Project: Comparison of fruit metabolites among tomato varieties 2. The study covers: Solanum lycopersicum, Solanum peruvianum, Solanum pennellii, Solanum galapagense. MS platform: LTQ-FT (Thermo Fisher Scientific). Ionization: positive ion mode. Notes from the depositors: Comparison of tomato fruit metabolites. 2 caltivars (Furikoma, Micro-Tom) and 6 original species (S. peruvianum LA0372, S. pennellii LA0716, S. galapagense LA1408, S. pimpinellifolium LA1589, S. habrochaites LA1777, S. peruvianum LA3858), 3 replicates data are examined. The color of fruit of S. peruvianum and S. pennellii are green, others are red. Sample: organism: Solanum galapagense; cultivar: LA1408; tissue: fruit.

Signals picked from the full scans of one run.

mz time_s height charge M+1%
266.233 3043 1.8e4 - -
1118.685 3043 5.4e3 - -
818.917 3045 7.1e3 - -
758.588 3046 4.1e4 - -
309.998 3046 2.4e4 - -
540.604 3046 1.5e4 3 78
749.520 3046 8.9e3 - -
810.604 3046 7.4e3 - -
1253.544 3046 7.4e3 - -
810.399 3048 2.1e4 - -
470.358 3048 1.3e4 - -
376.023 3048 7.7e3 - -
540.956 3048 5.9e3 - -
377.042 3055 9.0e4 - -
796.554 3057 1.3e4 - -
379.044 3057 5.8e3 - -
806.558 3059 1.2e4 - -
1132.745 3059 1.1e4 - -
380.028 3062 2.6e4 - -
758.600 3062 1.8e4 - -
1123.722 3062 6.5e3 - -
469.347 3062 6.2e3 - -
378.020 3064 6.3e3 - -
811.403 3066 1.4e4 - -
818.417 3066 1.1e4 - -
1393.873 3068 7.5e3 - -
541.617 3071 7.4e3 - -
308.001 3073 2.5e4 - -
352.322 3073 1.4e4 - -
758.617 3073 9.1e3 - -
379.043 3073 9.1e3 - -
1124.612 3073 5.6e3 - -
266.233 3075 1.3e4 - -
553.264 3075 9.3e3 - -
382.030 3076 1.4e4 - -
810.437 3076 1.1e4 - -
1366.793 3076 5.2e3 - -
714.510 3078 9.7e4 - -
610.298 3085 1.1e4 - -
715.513 3087 3.8e4 - -
249.206 3087 1.4e4 - -
380.042 3087 8.4e3 - -
236.178 3087 4.5e3 - -
540.604 3089 1.5e4 - -
714.493 3089 1.4e4 1 54
760.561 3089 1.3e4 - -
716.570 3089 1.3e4 - -
1118.691 3089 8.6e3 - -
309.998 3091 2.2e4 - -
266.233 3091 1.3e4 - -
1103.707 3091 1.0e4 - -
716.517 3094 9.8e3 - -
811.402 3096 1.1e4 - -
1139.617 3096 1.0e4 - -
673.484 3096 7.6e3 - -
235.175 3096 5.4e3 - -
309.998 3098 2.2e4 - -
273.076 3101 1.3e4 - -
785.574 3101 1.2e4 - -
1368.861 3103 1.1e4 - -
1141.611 3103 6.1e3 - -
470.358 3108 1.5e4 - -
308.001 3110 2.8e4 - -
1103.707 3110 8.3e3 - -
382.030 3112 1.5e4 - -
540.939 3112 9.1e3 - -
376.023 3112 3.9e3 - -
818.918 3116 1.1e4 - -
716.518 3116 7.9e3 - -
380.042 3116 6.2e3 - -
832.576 3117 8.7e3 - -
540.622 3117 5.2e3 - -
237.188 3119 8.2e3 - -
1140.663 3121 5.8e4 - -
796.554 3121 1.3e4 - -
811.403 3121 6.3e3 - -
376.042 3123 5.4e4 - -
1366.859 3123 5.3e4 - -
1070.861 3123 3.6e4 1 82
308.001 3123 3.3e4 - -
780.556 3123 2.7e4 - -
1368.856 3123 1.7e4 - -
1024.643 3123 1.2e4 - -
784.606 3123 9.8e3 - -
1125.647 3123 7.2e3 - -
758.553 3125 8.2e4 1 46
309.998 3125 3.1e4 - -
772.590 3125 2.4e4 1 46
609.300 3125 2.2e4 1 32
810.604 3125 1.4e4 - -
266.233 3125 1.3e4 - -
796.530 3125 1.2e4 - -
609.311 3125 1.1e4 - -
1123.603 3125 8.9e3 - -
609.292 3126 5.5e4 - -
1096.878 3126 1.1e4 - -
1392.862 3126 1.0e4 - -
1139.660 3128 8.9e4 - -
1140.618 3130 7.6e3 - -
309.994 3130 5.0e3 - -
382.030 3133 1.9e4 - -
249.206 3133 8.2e3 - -
540.937 3133 8.0e3 - -
810.439 3135 8.4e3 - -
728.530 3139 7.0e3 - -
540.940 3139 6.4e3 - -
468.421 3141 1.4e4 - -
540.449 3141 9.5e3 - -
377.033 3141 4.7e3 - -
378.020 3143 5.8e3 - -
246.659 3144 2.2e4 - -
1123.605 3144 9.1e3 - -
469.348 3144 7.8e3 - -
609.292 3146 4.4e4 - -
370.772 3146 2.3e4 - -
1024.642 3146 1.2e4 - -
376.050 3146 6.5e3 - -
784.569 3148 1.3e4 - -
810.436 3148 1.2e4 - -
818.416 3148 1.1e4 - -
1202.796 3148 9.5e3 - -
1255.542 3148 6.6e3 - -
223.385 3150 7.4e3 - -
609.241 3153 1.0e4 - -
376.023 3153 7.4e3 - -
1140.619 3155 9.3e3 - -
758.509 3155 4.0e3 - -
309.998 3157 2.6e4 - -
249.206 3158 7.4e3 - -
610.263 3160 1.0e4 - -
380.042 3160 5.6e3 - -
617.422 3162 2.3e4 - -
382.030 3162 1.5e4 - -
308.001 3167 2.5e4 - -
599.412 3169 2.5e4 - -
818.917 3169 1.2e4 - -
810.885 3169 8.5e3 - -
553.263 3171 1.4e4 - -
235.175 3171 7.7e3 - -
1118.687 3171 6.3e3 - -
539.620 3174 1.3e4 - -
379.039 3176 8.0e4 1 8
1139.582 3176 5.4e3 - -
297.291 3180 1.6e4 - -
758.588 3180 8.7e3 - -
1024.641 3180 7.8e3 - -
380.041 3180 7.3e3 - -
382.030 3183 1.5e4 - -
379.043 3183 6.2e3 - -
308.001 3185 2.5e4 - -
259.667 3185 2.1e4 - -
810.938 3185 8.0e3 - -
441.322 3187 1.2e4 - -
553.598 3187 1.0e4 - -
540.939 3187 4.9e3 - -
540.447 3189 1.1e4 - -
1139.693 3190 5.0e3 - -
308.001 3194 2.5e4 - -
309.998 3194 2.3e4 - -
784.567 3196 3.6e3 - -
1124.722 3198 8.4e3 - -
381.036 3200 2.0e4 - -
553.597 3200 5.9e3 - -
1118.683 3200 4.9e3 - -
377.042 3202 7.9e4 - -
799.536 3202 1.1e4 - -
815.510 3204 1.3e4 - -
1199.193 3204 1.0e4 - -
496.422 3204 7.2e3 - -
309.998 3205 2.1e4 - -
794.562 3205 9.7e3 - -
1125.647 3205 7.9e3 - -
380.042 3205 6.7e3 - -
796.529 3205 5.6e3 - -
794.582 3207 6.9e4 1 54
381.036 3207 2.3e4 - -
777.555 3209 3.7e4 - -
308.001 3209 2.4e4 - -
236.178 3209 5.8e3 - -
610.213 3209 4.8e3 - -
382.030 3211 1.6e4 - -
1385.835 3211 1.3e4 - -
1132.743 3211 1.2e4 - -
758.591 3211 7.3e3 - -
236.187 3211 5.9e3 - -
615.500 3215 5.1e4 1 40
778.559 3215 1.8e4 - -
408.254 3215 1.4e4 - -
615.488 3217 9.2e3 - -
866.638 3219 1.2e4 - -
777.537 3219 5.2e3 - -
236.184 3221 9.3e4 1 9
797.537 3221 1.0e4 - -
796.578 3223 1.6e4 1 49
1199.698 3223 1.4e4 - -
409.262 3227 2.3e4 - -
282.280 3227 2.2e4 - -
618.506 3227 6.7e3 - -
617.516 3228 8.2e4 1 39
235.179 3228 7.6e4 - -
